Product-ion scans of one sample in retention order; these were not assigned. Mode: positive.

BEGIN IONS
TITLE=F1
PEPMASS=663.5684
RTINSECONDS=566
277.212 12
277.231 12
294.213 8
295.227 29
369.352 100
439.199 13
495.264 37
551.329 28
607.393 43
663.566 85
END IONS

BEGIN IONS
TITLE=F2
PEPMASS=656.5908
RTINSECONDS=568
281.017 5
309.046 12
369.351 100
591.365 19
591.381 5
621.409 5
621.434 5
639.438 5
639.570 8
656.591 27
END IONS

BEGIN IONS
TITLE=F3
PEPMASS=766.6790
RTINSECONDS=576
184.074 16
467.403 21
468.418 13
492.415 13
493.415 20
550.498 18
551.496 22
579.526 25
581.531 15
766.681 100
END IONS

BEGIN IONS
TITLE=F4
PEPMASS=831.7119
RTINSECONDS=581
184.072 2
573.445 2
573.474 3
574.489 2
575.489 6
576.506 7
648.503 4
771.655 3
813.440 2
831.708 100
END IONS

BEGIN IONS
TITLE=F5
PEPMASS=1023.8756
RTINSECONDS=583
184.074 13
195.034 2
739.621 1
741.623 2
767.657 2
941.710 1
963.567 1
1020.582 2
1023.876 100
END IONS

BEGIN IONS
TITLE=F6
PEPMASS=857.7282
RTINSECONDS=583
59.066 8
195.035 9
545.450 11
547.475 9
571.463 13
573.490 6
597.491 6
792.557 6
827.651 7
857.728 100
END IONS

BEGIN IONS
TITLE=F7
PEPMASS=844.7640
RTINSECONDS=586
546.459 57
547.468 88
548.474 77
549.478 91
572.475 42
573.478 74
575.495 25
599.495 50
601.508 27
827.703 100
END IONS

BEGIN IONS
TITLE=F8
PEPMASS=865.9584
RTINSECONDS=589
493.429 21
519.436 22
521.458 100
547.464 35
549.478 31
551.496 17
575.495 19
575.520 19
576.501 25
577.514 29
END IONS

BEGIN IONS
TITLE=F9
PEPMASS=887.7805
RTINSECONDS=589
551.495 20
552.510 25
575.503 46
576.505 71
577.517 39
578.518 100
599.504 17
600.510 19
827.723 17
870.722 50
END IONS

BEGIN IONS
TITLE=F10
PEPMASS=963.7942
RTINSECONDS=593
59.064 3
577.515 3
628.537 6
650.521 2
652.549 7
769.595 3
903.659 3
923.705 45
963.793 100
END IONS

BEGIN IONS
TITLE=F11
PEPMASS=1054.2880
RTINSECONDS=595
147.069 2
184.075 19
221.085 4
281.053 12
355.068 17
429.087 10
503.110 8
623.495 4
860.004 3
1054.299 100
END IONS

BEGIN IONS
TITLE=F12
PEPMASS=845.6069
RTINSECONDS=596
546.461 13
547.472 80
548.475 100
549.487 15
550.487 18
573.487 66
574.490 85
599.501 34
600.507 49
828.714 41
END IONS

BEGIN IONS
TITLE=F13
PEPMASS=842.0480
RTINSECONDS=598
560.561 7
629.984 12
630.017 71
827.702 100
827.747 36
END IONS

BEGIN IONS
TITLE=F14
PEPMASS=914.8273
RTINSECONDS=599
601.517 6
603.532 100
615.498 7
897.750 18
END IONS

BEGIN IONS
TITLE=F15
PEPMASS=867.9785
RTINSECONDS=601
575.499 41
577.528 27
580.513 31
597.491 100
599.487 29
599.518 21
615.483 21
835.715 27
853.696 64
853.729 96
END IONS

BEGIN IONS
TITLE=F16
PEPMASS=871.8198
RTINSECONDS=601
572.473 29
573.486 64
574.489 100
575.501 60
576.505 94
597.485 41
598.489 77
599.502 33
600.504 61
854.728 90
END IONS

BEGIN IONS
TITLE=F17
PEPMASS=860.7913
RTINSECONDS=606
560.472 24
561.480 59
562.488 73
563.494 100
564.507 25
565.508 29
600.508 50
601.507 64
603.523 30
843.730 57
END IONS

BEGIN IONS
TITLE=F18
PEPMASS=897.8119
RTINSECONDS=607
575.501 59
576.505 100
597.485 32
598.490 63
599.500 34
600.505 61
601.517 32
602.521 64
626.521 36
880.744 96
END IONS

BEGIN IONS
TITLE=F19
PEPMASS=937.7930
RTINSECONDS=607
59.065 6
852.708 65
937.790 100
END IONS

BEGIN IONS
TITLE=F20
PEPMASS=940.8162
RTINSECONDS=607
264.268 89
599.505 49
603.532 14
605.546 59
612.606 100
625.518 37
627.526 44
629.551 39
852.714 17
922.850 15
END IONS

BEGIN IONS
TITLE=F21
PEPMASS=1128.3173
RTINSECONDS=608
207.030 4
281.050 2
355.073 6
429.089 12
503.084 2
503.105 3
649.512 5
1111.285 3
1128.305 100
END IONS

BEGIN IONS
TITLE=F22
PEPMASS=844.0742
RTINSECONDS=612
184.068 99
191.847 14
262.253 17
551.494 49
573.476 100
END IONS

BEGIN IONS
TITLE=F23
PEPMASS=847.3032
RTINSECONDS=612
547.471 24
549.487 77
551.503 20
573.485 100
574.493 8
575.502 69
577.516 8
601.519 11
603.539 7
829.723 11
END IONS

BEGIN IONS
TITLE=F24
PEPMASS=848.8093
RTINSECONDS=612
548.474 19
549.481 43
550.490 60
551.494 64
573.489 21
574.490 71
575.494 100
576.509 48
577.508 63
831.733 21
END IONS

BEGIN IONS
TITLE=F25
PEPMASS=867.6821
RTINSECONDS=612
262.253 16
264.268 16
265.271 11
586.589 6
612.625 6
782.595 7
852.686 9
852.715 12
852.739 9
867.684 100
END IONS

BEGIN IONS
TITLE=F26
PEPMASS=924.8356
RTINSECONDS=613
576.505 31
577.511 31
601.515 37
602.522 90
603.525 100
624.506 41
625.509 59
626.523 34
627.526 42
907.765 88
END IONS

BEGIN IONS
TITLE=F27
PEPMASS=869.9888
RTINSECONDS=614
264.270 32
265.271 32
525.464 32
573.483 20
577.520 36
588.603 22
589.599 26
599.495 66
855.729 100
855.756 33
END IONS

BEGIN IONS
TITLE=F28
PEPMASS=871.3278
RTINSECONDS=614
239.240 5
573.483 38
575.505 100
577.520 44
599.493 35
599.510 28
855.733 18
END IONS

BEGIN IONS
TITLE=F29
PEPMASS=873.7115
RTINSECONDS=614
573.487 26
574.490 47
575.501 68
576.505 100
577.517 27
578.521 46
599.502 53
600.506 92
602.520 26
856.745 63
END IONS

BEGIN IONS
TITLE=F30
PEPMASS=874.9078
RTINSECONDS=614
574.490 37
575.497 68
576.505 87
577.509 100
578.520 39
579.524 38
600.505 71
601.510 88
603.523 21
857.748 72
END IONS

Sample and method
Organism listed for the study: Homo sapiens/Rattus norvegicus
Method: QTOF positive mode
Dataset: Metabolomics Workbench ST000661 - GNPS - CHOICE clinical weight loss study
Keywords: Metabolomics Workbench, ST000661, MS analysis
